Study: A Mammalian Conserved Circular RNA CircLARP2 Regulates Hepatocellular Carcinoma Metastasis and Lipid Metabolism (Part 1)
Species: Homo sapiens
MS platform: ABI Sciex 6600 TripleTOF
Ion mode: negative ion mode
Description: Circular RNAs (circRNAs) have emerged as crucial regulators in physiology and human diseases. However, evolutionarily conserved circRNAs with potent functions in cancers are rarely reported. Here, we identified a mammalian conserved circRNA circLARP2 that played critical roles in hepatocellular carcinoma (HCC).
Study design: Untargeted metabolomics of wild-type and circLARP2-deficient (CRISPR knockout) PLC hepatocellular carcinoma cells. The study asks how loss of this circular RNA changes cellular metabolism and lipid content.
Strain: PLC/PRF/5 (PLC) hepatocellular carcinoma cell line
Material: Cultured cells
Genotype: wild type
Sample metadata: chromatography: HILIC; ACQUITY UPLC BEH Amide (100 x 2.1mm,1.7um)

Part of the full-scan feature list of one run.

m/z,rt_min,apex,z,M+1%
139.087,3.55,1.4e3,-,-
243.170,3.56,5.1e3,1,13
293.066,3.56,1.6e3,-,-
312.095,3.56,1.3e3,-,-
198.953,3.56,1.0e3,-,-
303.049,3.57,5.0e3,1,16
269.078,3.57,2.3e3,-,-
371.047,3.57,2.1e3,1,24
261.094,3.57,1.9e3,-,-
383.485,3.59,1.1e3,-,-
448.306,3.60,4.3e3,1,31
130.086,3.60,3.9e3,1,9
560.275,3.60,3.1e3,1,31
261.090,3.60,2.3e3,-,-
178.050,3.60,1.2e3,-,-
344.112,3.61,8.5e3,1,22
263.139,3.61,1.6e3,-,-
261.125,3.62,1.6e3,-,-
424.155,3.63,3.9e3,-,-
366.145,3.63,1.2e3,-,-
457.115,3.64,7.8e3,1,22
390.169,3.64,2.0e3,-,-
199.071,3.64,1.1e3,-,-
447.072,3.66,6.8e3,-,-
164.042,3.66,3.1e3,-,-
560.142,3.66,2.7e3,-,-
285.023,3.66,2.3e3,1,32
348.192,3.66,2.0e3,1,22
355.117,3.66,1.9e3,-,-
329.481,3.66,1.0e3,-,-
284.023,3.66,9.8e2,-,-
328.225,3.67,5.2e3,-,-
561.140,3.67,4.9e3,-,-
134.037,3.67,3.7e3,-,-
475.067,3.67,2.5e3,-,-
423.028,3.67,2.3e3,-,-
595.113,3.67,2.3e3,1,33
358.198,3.67,1.8e3,-,-
474.073,3.67,1.5e3,-,-
382.487,3.67,1.4e3,-,-
180.489,3.67,1.2e3,-,-
599.317,3.67,1.2e3,-,-
499.312,3.67,1.2e3,-,-
207.045,3.67,1.1e3,-,-
697.355,3.68,3.3e3,-,-
183.075,3.68,3.1e3,-,-
193.979,3.68,1.7e3,-,-
248.982,3.68,1.5e3,-,-
698.367,3.68,1.5e3,-,-
142.972,3.68,1.4e3,-,-
413.273,3.68,1.2e3,-,-
249.086,3.69,2.5e3,-,-
195.977,3.69,2.2e3,-,-
354.987,3.69,1.9e3,-,-
364.191,3.69,1.6e3,-,-
356.984,3.69,1.6e3,-,-
144.047,3.69,1.4e3,-,-
515.990,3.69,1.3e3,1,55
695.330,3.69,1.2e3,-,-
461.993,3.69,9.6e2,-,-
409.983,3.70,1.6e3,1,44
227.102,3.70,1.1e3,-,-
493.266,3.70,1.1e3,-,-
419.227,3.71,8.2e3,1,25
293.149,3.71,5.7e3,-,-
449.203,3.71,2.5e3,-,-
380.104,3.71,1.7e3,-,-
462.987,3.71,1.5e3,-,-
328.486,3.71,1.4e3,-,-
192.050,3.71,1.3e3,-,-
600.231,3.71,1.3e3,-,-
197.972,3.71,1.1e3,-,-
330.483,3.71,1.0e3,-,-
148.042,3.72,3.0e3,-,-
527.247,3.72,2.5e3,-,-
191.054,3.72,2.3e3,-,-
140.975,3.72,1.5e3,-,-
303.982,3.72,1.3e3,-,-
357.982,3.72,1.3e3,-,-
436.484,3.72,1.0e3,-,-
142.051,3.74,4.5e3,-,-
263.103,3.74,3.3e3,-,-
412.120,3.74,3.1e3,-,-
631.313,3.74,2.8e3,-,-
443.133,3.74,1.2e3,-,-
229.152,3.75,6.6e3,-,-
296.161,3.75,4.5e3,-,-
364.185,3.75,3.9e3,-,-
302.111,3.75,2.5e3,-,-
158.083,3.75,2.1e3,-,-
176.037,3.75,2.0e3,-,-
314.172,3.75,1.8e3,-,-
197.132,3.75,1.7e3,-,-
82.954,3.75,1.5e3,-,-
302.064,3.75,1.0e3,-,-
504.272,3.75,9.8e2,-,-
400.098,3.75,9.7e2,-,-
293.113,3.76,7.4e3,-,-
265.117,3.76,6.9e3,-,-
177.033,3.76,6.4e3,-,-
300.192,3.76,5.7e3,1,14
146.866,3.76,5.5e3,-,-
215.140,3.76,5.4e3,-,-
234.077,3.76,5.1e3,-,-
332.123,3.76,4.8e3,-,-
266.087,3.76,4.2e3,-,-
119.051,3.76,3.1e3,-,-
107.049,3.76,3.0e3,-,-
124.990,3.76,3.0e3,-,-
300.038,3.76,2.9e3,-,-
277.085,3.76,2.9e3,-,-
345.060,3.76,2.6e3,-,-
270.055,3.76,2.5e3,-,-
79.957,3.76,2.4e3,-,-
146.048,3.76,2.2e3,-,-
210.016,3.76,2.2e3,-,-
125.071,3.76,2.2e3,-,-
291.100,3.76,2.1e3,-,-
162.024,3.76,2.0e3,-,-
463.218,3.76,1.9e3,-,-
220.064,3.76,1.5e3,-,-
344.215,3.76,1.4e3,-,-
567.349,3.76,1.3e3,-,-
128.035,3.76,1.3e3,-,-
273.145,3.77,8.7e3,1,13
344.062,3.77,6.7e3,-,-
177.036,3.77,5.3e3,-,-
279.133,3.77,3.9e3,-,-
431.195,3.77,3.8e3,-,-
199.073,3.77,2.9e3,-,-
345.055,3.77,2.5e3,-,-
382.130,3.77,1.6e3,-,-
503.256,3.77,1.5e3,-,-
74.023,3.77,1.5e3,-,-
339.099,3.77,1.4e3,-,-
340.222,3.77,1.2e3,-,-
421.215,3.77,1.2e3,-,-
144.028,3.77,1.1e3,-,-
597.299,3.77,1.1e3,-,-
346.060,3.77,1.1e3,-,-
255.035,3.78,7.6e3,-,-
325.108,3.78,5.9e3,-,-
343.128,3.78,5.8e3,-,-
330.202,3.78,5.6e3,-,-
144.869,3.78,5.4e3,-,-
132.885,3.78,5.4e3,-,-
94.924,3.78,4.1e3,-,-
358.088,3.78,3.7e3,-,-
357.105,3.78,3.5e3,-,-
862.496,3.78,3.4e3,1,28
154.061,3.78,3.4e3,-,-
148.863,3.78,2.8e3,-,-
350.171,3.78,2.5e3,-,-
243.044,3.78,2.4e3,-,-
312.907,3.78,2.4e3,-,-
429.233,3.78,2.1e3,-,-
298.072,3.78,2.1e3,-,-
334.176,3.78,2.0e3,-,-
78.960,3.78,1.9e3,-,-
254.041,3.78,1.8e3,-,-
285.126,3.78,1.7e3,-,-
201.024,3.78,1.7e3,-,-
257.927,3.78,1.6e3,-,-
162.043,3.78,1.6e3,-,-
836.491,3.78,1.4e3,-,-
214.110,3.78,1.4e3,-,-
131.888,3.78,1.3e3,-,-
123.054,3.78,1.2e3,-,-
183.139,3.78,1.1e3,-,-
197.045,3.79,2.9e3,-,-
261.054,3.79,2.2e3,-,-
298.067,3.79,1.9e3,-,-
353.053,3.79,1.8e3,-,-
322.076,3.79,1.8e3,-,-
268.798,3.79,1.6e3,-,-
303.049,3.79,1.6e3,-,-
159.846,3.79,1.5e3,-,-
166.836,3.79,1.3e3,-,-
415.258,3.79,1.2e3,-,-
130.087,3.79,1.1e3,-,-
355.123,3.79,1.1e3,-,-
162.839,3.80,7.1e3,1,14
188.093,3.80,5.9e3,-,-
116.928,3.80,4.7e3,-,-
99.926,3.80,2.8e3,-,-
568.331,3.80,2.4e3,1,35
121.029,3.80,2.3e3,-,-
157.907,3.80,1.9e3,-,-
248.973,3.80,1.8e3,-,-
137.890,3.80,1.4e3,-,-
134.047,3.80,1.4e3,-,-
160.937,3.80,1.3e3,-,-
161.841,3.80,1.3e3,-,-
213.079,3.80,1.0e3,-,-
160.841,3.81,7.3e3,-,-
135.895,3.81,4.1e3,-,-
316.123,3.81,1.9e3,-,-
257.043,3.81,1.5e3,-,-
153.867,3.83,2.3e3,1,16
270.976,3.83,2.2e3,-,-
199.804,3.84,6.0e3,-,-
397.075,3.84,1.8e3,-,-
186.463,3.84,1.6e3,-,-
307.038,3.84,1.5e3,-,-
201.038,3.85,6.2e3,1,10
71.013,3.85,2.6e3,-,-
243.966,3.85,1.7e3,-,-
155.952,3.85,1.3e3,-,-
246.991,3.86,8.4e3,-,-
221.012,3.86,5.9e3,-,-
248.989,3.86,3.5e3,-,-
115.021,3.86,3.1e3,-,-
74.024,3.86,2.9e3,-,-
225.013,3.86,1.3e3,-,-
171.028,3.86,1.1e3,-,-
262.967,3.86,1.1e3,-,-
111.056,3.87,6.8e3,-,-
191.029,3.87,6.1e3,-,-
274.011,3.87,4.7e3,-,-
403.049,3.87,3.3e3,-,-
288.958,3.87,2.4e3,-,-
417.031,3.87,2.2e3,-,-
88.752,3.87,2.1e3,-,-
87.009,3.87,2.0e3,-,-
459.016,3.87,1.8e3,-,-
138.019,3.87,1.6e3,-,-
293.034,3.87,1.6e3,-,-
301.049,3.87,1.3e3,-,-
233.078,3.88,6.3e3,-,-
819.468,3.88,4.1e3,1,50
568.265,3.88,3.5e3,1,43
331.092,3.88,2.6e3,-,-
259.077,3.88,2.2e3,-,-
379.075,3.88,2.0e3,-,-
132.012,3.88,1.7e3,-,-
99.055,3.88,1.2e3,-,-
550.312,3.88,1.0e3,-,-
200.024,3.88,1.0e3,-,-
269.056,3.90,6.1e3,-,-
619.295,3.90,2.6e3,1,38
271.045,3.90,2.2e3,-,-
300.155,3.90,2.2e3,1,20
333.009,3.90,1.8e3,-,-
245.083,3.90,1.4e3,-,-
201.801,3.90,1.4e3,-,-
157.123,3.91,2.6e3,-,-
619.284,3.91,2.1e3,1,47
147.066,3.91,1.3e3,-,-
155.865,3.91,1.3e3,-,-
599.319,3.93,6.7e3,-,-
311.116,3.93,1.8e3,-,-
385.208,3.93,1.3e3,1,35
151.060,3.94,6.0e3,-,-
597.303,3.94,5.4e3,-,-
651.350,3.94,1.8e3,-,-
544.261,3.94,1.4e3,1,26
171.141,3.94,1.3e3,-,-
353.053,3.94,1.1e3,-,-
237.021,3.94,1.1e3,-,-
137.891,3.94,9.6e2,-,-
277.084,3.95,3.3e3,-,-
255.036,3.95,1.7e3,-,-
330.166,3.96,1.9e3,1,20
243.060,3.96,1.4e3,-,-
217.053,3.96,1.2e3,-,-
275.057,3.96,1.1e3,-,-
254.088,3.97,6.5e3,1,12
352.105,3.97,1.8e3,-,-
118.051,3.97,1.5e3,-,-
200.061,3.97,1.5e3,-,-
496.266,3.98,3.6e3,1,26
202.070,3.98,2.7e3,-,-
300.191,3.98,1.1e3,-,-
189.038,3.99,6.9e3,-,-
215.103,3.99,5.7e3,-,-
201.057,3.99,5.2e3,-,-
494.249,3.99,2.4e3,-,-
73.029,3.99,2.0e3,-,-
643.290,3.99,1.8e3,-,-
571.291,3.99,1.3e3,-,-
98.024,3.99,9.8e2,-,-
103.039,4.01,2.2e3,-,-
188.093,4.01,1.9e3,-,-
294.036,4.01,1.7e3,-,-
609.305,4.01,1.7e3,-,-
291.101,4.01,1.5e3,1,16
613.333,4.01,1.3e3,-,-
129.019,4.01,1.2e3,-,-
91.021,4.02,3.5e3,1,8
121.028,4.02,3.3e3,1,11
165.019,4.02,2.6e3,1,17
222.060,4.02,2.4e3,-,-
192.052,4.03,6.4e3,1,10
227.104,4.03,6.1e3,1,14
526.165,4.03,3.0e3,1,31
278.023,4.03,1.5e3,-,-
185.057,4.03,1.4e3,-,-
160.039,4.03,1.2e3,-,-
219.845,4.03,1.2e3,-,-
305.042,4.03,9.7e2,-,-
595.287,4.04,2.8e3,-,-
564.301,4.04,2.7e3,-,-
171.139,4.04,1.6e3,-,-
219.175,4.04,9.9e2,-,-
673.249,4.04,9.6e2,-,-
585.303,4.05,2.2e3,-,-
215.031,4.05,2.0e3,-,-
248.973,4.05,1.4e3,-,-
231.043,4.05,1.3e3,-,-
277.073,4.06,5.0e3,-,-
215.033,4.06,2.7e3,-,-
258.056,4.06,2.4e3,-,-
318.099,4.06,1.8e3,-,-
256.057,4.08,4.6e3,-,-
269.087,4.08,3.1e3,-,-
141.016,4.09,4.7e3,-,-
259.997,4.09,1.4e3,-,-
134.047,4.09,1.3e3,-,-
219.011,4.09,1.1e3,-,-
571.287,4.10,7.6e3,1,29
187.000,4.10,2.5e3,-,-
485.233,4.10,9.6e2,-,-
335.048,4.11,2.0e3,-,-
179.055,4.12,7.8e3,-,-
344.132,4.12,2.9e3,-,-
231.134,4.12,2.1e3,1,17
233.155,4.12,1.1e3,-,-
449.154,4.12,1.0e3,-,-
353.097,4.12,1.0e3,-,-
238.004,4.14,6.0e3,-,-
668.118,4.14,5.6e3,1,42
773.169,4.14,4.9e3,-,-
160.060,4.14,4.4e3,-,-
635.345,4.14,3.5e3,-,-
239.999,4.14,2.2e3,-,-
257.062,4.14,2.1e3,-,-
636.339,4.14,1.8e3,-,-
572.140,4.14,1.5e3,-,-
219.172,4.14,1.4e3,-,-
609.148,4.15,4.8e3,1,58
647.107,4.15,4.5e3,-,-
163.563,4.15,4.0e3,-,-
103.055,4.15,3.8e3,-,-
142.051,4.15,2.8e3,-,-
812.187,4.15,2.6e3,-,-
222.085,4.15,1.9e3,-,-
365.958,4.15,1.9e3,-,-
571.144,4.15,1.6e3,-,-
261.231,4.15,9.7e2,-,-
563.058,4.16,9.0e3,1,25
116.050,4.16,8.2e3,-,-
483.082,4.16,7.1e3,1,28
246.073,4.16,5.7e3,-,-
202.070,4.16,5.6e3,-,-
707.130,4.16,4.9e3,1,34
243.034,4.16,3.9e3,-,-
602.073,4.16,3.8e3,1,27
465.083,4.16,3.1e3,-,-
766.094,4.16,2.4e3,-,-
100.039,4.16,2.2e3,-,-
805.104,4.16,2.2e3,-,-
648.162,4.16,1.6e3,-,-
581.058,4.16,1.5e3,-,-
693.896,4.16,1.3e3,-,-
518.007,4.16,1.0e3,-,-
159.093,4.17,5.9e3,-,-
280.103,4.17,5.1e3,-,-
72.009,4.17,4.1e3,-,-
521.038,4.17,3.1e3,-,-
759.010,4.17,2.0e3,-,-
433.958,4.17,1.5e3,-,-
506.091,4.17,1.4e3,-,-
238.997,4.17,1.2e3,-,-
158.059,4.17,1.2e3,-,-
101.024,4.17,1.1e3,-,-
641.083,4.17,9.6e2,-,-
555.976,4.18,6.4e3,1,29
700.039,4.18,2.1e3,-,-
112.039,4.18,1.3e3,-,-
362.020,4.18,1.3e3,-,-
536.967,4.18,1.2e3,-,-
653.951,4.19,3.4e3,1,32
399.031,4.19,2.6e3,-,-
186.054,4.19,2.1e3,-,-
632.947,4.19,1.7e3,-,-
627.049,4.20,8.0e3,-,-
373.140,4.20,7.1e3,-,-
436.992,4.20,6.1e3,1,25
352.176,4.20,5.9e3,-,-
698.130,4.20,5.7e3,1,30
360.023,4.20,5.5e3,-,-
431.099,4.20,3.8e3,-,-
412.084,4.20,2.7e3,-,-
666.066,4.20,2.3e3,-,-
727.038,4.20,2.0e3,-,-
510.066,4.20,1.3e3,-,-
509.066,4.20,1.3e3,-,-
432.109,4.20,1.1e3,-,-
600.150,4.21,8.7e3,-,-
258.076,4.21,7.7e3,-,-
